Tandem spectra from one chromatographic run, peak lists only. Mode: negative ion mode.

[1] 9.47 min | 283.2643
(282.2525,38.6)|(283.2659,100.0)

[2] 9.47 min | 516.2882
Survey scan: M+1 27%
(126.9058,100.0)|(365.1634,43.1)

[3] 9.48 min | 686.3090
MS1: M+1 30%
(126.9045,100.0)|(312.2893,99.6)|(343.0130,25.7)|(456.2708,30.2)|(496.2718,32.3)
(497.2829,16.7)|(516.2856,31.8)|(641.5714,49.4)

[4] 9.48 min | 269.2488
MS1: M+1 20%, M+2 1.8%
(269.2494,100.0)

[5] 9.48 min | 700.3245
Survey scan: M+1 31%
(126.9046,9.2)|(216.9924,4.5)|(236.1093,3.5)|(243.9963,3.9)|(264.9887,10.6)
(284.9957,5.5)|(304.9986,9.4)|(312.2907,100.0)|(313.2962,30.7)|(314.2987,7.0)
(405.0353,3.8)|(456.2709,20.9)|(457.2735,5.0)|(476.2754,9.6)|(476.3036,3.4)
(477.2800,6.1)|(496.2789,15.8)|(497.2831,9.8)|(516.2881,16.6)|(517.2934,4.5)
(540.2722,7.4)|(641.5759,27.9)

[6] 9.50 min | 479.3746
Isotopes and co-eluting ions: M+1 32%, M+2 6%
(389.2521,100.0)

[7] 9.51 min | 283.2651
(283.2641,100.0)

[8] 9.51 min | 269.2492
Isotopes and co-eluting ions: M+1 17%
(269.2500,100.0)

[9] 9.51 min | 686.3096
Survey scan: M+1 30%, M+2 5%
(126.9058,32.4)|(304.9937,18.4)|(312.2918,100.0)|(313.2913,16.8)|(456.2729,19.9)
(476.2751,18.8)|(517.2902,14.8)|(560.2718,17.6)|(641.5659,17.2)

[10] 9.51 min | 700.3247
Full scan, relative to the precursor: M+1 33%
(126.9047,11.6)|(264.9915,5.3)|(305.0032,4.6)|(312.2909,100.0)|(313.2938,24.7)
(428.3965,2.9)|(436.2621,3.3)|(456.2774,4.9)|(476.2771,14.9)|(477.2773,4.8)
(496.2546,3.6)|(496.2824,12.0)|(516.2911,20.3)|(517.2964,3.8)|(560.2806,3.1)
(641.5706,14.1)|(642.5685,7.0)

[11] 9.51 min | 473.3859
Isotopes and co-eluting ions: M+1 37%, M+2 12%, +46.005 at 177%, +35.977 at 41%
(126.9050,17.3)|(219.0851,24.5)|(457.3544,19.3)|(473.3893,100.0)

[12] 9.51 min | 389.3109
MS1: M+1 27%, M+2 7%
(329.2878,100.0)

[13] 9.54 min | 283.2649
(282.2546,20.4)|(283.2636,100.0)

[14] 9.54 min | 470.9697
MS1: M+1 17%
(126.9055,100.0)|(227.1682,20.6)|(389.2553,16.9)|(391.2601,24.3)|(409.2673,26.1)
(411.2571,13.5)|(470.9658,61.2)

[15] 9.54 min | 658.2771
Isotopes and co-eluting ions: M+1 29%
(126.9046,100.0)

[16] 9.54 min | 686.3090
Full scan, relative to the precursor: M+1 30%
(126.9057,49.6)|(134.8946,20.4)|(269.7259,16.9)|(305.0047,15.0)|(312.2920,100.0)
(313.2955,45.4)|(476.2785,17.7)|(641.5700,47.7)

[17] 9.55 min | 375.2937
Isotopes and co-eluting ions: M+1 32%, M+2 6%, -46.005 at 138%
(307.2654,100.0)

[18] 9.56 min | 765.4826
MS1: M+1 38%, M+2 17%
(126.9053,19.4)|(765.4846,100.0)

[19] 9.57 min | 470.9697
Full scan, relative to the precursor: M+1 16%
(126.9049,85.5)|(391.2520,15.8)|(409.2472,12.5)|(409.2677,16.5)|(470.9700,100.0)

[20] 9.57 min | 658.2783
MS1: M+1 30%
(126.9048,100.0)|(284.2565,17.0)

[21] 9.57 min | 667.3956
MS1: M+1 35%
(126.9053,77.3)|(533.3442,17.8)|(533.3665,21.1)|(603.4498,23.1)|(619.4785,18.6)
(624.4138,15.8)|(667.3964,100.0)

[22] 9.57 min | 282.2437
(237.2207,60.0)|(282.2468,100.0)

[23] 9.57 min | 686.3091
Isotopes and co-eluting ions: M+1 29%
(126.9048,95.0)|(312.2922,100.0)|(313.2975,22.9)|(436.2649,30.2)|(457.2791,26.2)
(477.2705,20.7)|(540.2710,23.5)|(641.5652,37.4)|(641.5800,34.6)

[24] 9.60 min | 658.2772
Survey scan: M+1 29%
(126.9059,100.0)|(284.2603,20.2)

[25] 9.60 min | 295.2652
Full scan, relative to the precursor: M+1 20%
(295.2646,100.0)

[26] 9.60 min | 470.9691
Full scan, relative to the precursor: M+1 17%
(126.9053,100.0)|(385.8682,7.2)|(391.2567,11.8)|(409.2659,18.5)|(410.2688,9.0)
(470.9712,53.9)

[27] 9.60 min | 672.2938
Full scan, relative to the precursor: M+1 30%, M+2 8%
(126.9055,36.4)|(284.2605,100.0)|(285.2629,15.3)|(448.2366,31.0)|(468.2478,15.3)
(611.3247,22.3)

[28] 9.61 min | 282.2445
(237.2252,65.8)|(282.2462,100.0)

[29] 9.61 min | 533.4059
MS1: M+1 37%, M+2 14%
(126.9057,26.9)|(127.0377,4.3)|(219.0889,4.8)|(473.3853,100.0)|(474.3863,52.1)
(475.3563,4.3)|(475.3856,8.6)

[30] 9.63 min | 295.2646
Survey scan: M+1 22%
(295.2647,100.0)

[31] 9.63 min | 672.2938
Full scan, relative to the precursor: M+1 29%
(126.9057,81.6)|(183.9412,24.5)|(227.2013,31.9)|(282.2790,34.4)|(284.2615,100.0)
(285.2609,47.2)|(428.2357,23.3)|(488.2598,25.1)

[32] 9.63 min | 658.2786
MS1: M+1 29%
(126.9057,100.0)|(284.2614,48.1)|(285.2645,56.8)

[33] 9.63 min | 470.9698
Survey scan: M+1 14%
(126.9048,100.0)|(274.6950,17.1)|(391.2590,20.4)|(409.2746,28.2)|(470.9720,83.2)

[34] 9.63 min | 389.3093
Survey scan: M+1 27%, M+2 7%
(329.2854,100.0)

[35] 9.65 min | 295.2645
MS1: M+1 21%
(221.1514,10.1)|(295.2652,100.0)

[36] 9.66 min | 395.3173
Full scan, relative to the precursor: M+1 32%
(395.3949,100.0)

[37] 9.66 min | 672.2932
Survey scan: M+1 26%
(126.9040,59.8)|(189.7896,18.0)|(282.2811,32.4)|(284.2620,100.0)|(285.2557,16.8)
(468.2495,15.2)|(488.2579,21.5)

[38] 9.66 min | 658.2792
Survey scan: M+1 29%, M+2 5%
(126.9044,100.0)|(611.3290,46.6)

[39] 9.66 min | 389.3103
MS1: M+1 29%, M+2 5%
(329.2896,100.0)

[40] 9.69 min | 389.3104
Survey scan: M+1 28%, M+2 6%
(329.2845,100.0)

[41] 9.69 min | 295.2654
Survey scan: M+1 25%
(295.2641,100.0)

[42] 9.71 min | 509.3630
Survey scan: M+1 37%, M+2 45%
(168.0662,100.0)

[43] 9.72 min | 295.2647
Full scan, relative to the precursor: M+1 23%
(219.0895,2.4)|(295.2642,100.0)

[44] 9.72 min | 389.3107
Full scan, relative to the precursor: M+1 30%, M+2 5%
(295.2649,61.3)|(329.2865,100.0)

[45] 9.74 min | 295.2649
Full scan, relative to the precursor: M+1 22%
(295.2648,100.0)

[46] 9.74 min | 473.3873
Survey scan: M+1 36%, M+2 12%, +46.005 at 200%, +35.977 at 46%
(126.9044,24.1)|(219.0870,20.9)|(473.3837,100.0)

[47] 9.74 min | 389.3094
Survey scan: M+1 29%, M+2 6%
(329.2901,100.0)

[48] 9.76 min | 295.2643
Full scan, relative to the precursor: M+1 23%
(276.8540,4.9)|(295.2648,100.0)

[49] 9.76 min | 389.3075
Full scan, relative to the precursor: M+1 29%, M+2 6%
(329.2894,100.0)

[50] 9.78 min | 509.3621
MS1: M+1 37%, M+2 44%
(363.1867,100.0)

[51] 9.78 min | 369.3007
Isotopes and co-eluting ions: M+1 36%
(348.2402,100.0)

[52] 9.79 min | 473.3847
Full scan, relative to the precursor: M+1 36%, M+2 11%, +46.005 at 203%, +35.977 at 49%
(457.3432,15.1)|(473.3840,100.0)

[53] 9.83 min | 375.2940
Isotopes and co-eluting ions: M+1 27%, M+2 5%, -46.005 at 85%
(126.9047,100.0)

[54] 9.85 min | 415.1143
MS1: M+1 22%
(126.9042,100.0)|(415.1158,40.5)

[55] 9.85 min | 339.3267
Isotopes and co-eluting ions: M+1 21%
(339.3286,100.0)

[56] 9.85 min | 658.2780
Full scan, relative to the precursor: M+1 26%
(312.2901,100.0)

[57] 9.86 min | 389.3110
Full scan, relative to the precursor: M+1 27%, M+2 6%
(329.2820,81.9)|(329.2893,100.0)

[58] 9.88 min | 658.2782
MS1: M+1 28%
(126.9070,100.0)|(283.2641,61.9)|(312.2905,77.8)

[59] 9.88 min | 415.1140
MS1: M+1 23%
(126.9054,100.0)|(415.1164,90.0)

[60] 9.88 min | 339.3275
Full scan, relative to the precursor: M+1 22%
(339.3246,100.0)

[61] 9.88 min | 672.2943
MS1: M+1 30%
(126.9054,70.4)|(199.1686,13.3)|(245.0244,13.0)|(282.2755,12.3)|(284.2597,100.0)
(284.2914,11.4)|(285.2634,16.4)|(339.3286,17.3)|(428.2417,13.6)|(449.2548,13.9)
(468.2520,12.0)|(469.2564,14.2)|(488.2592,12.7)|(625.5190,12.7)

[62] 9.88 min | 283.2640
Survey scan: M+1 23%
(221.0681,7.5)|(283.2653,100.0)

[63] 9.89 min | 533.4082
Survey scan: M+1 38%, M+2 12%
(126.9058,17.8)|(473.3850,100.0)|(474.3869,37.6)|(475.3899,7.3)

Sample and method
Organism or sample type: Asparagopsis taxiformis
Instrument: Bruker timsTOF
Sample: time: Winter; material: gametophyte thalli; sampling year: 2023; temp: 17; month: 2; fractiontype: B'
Data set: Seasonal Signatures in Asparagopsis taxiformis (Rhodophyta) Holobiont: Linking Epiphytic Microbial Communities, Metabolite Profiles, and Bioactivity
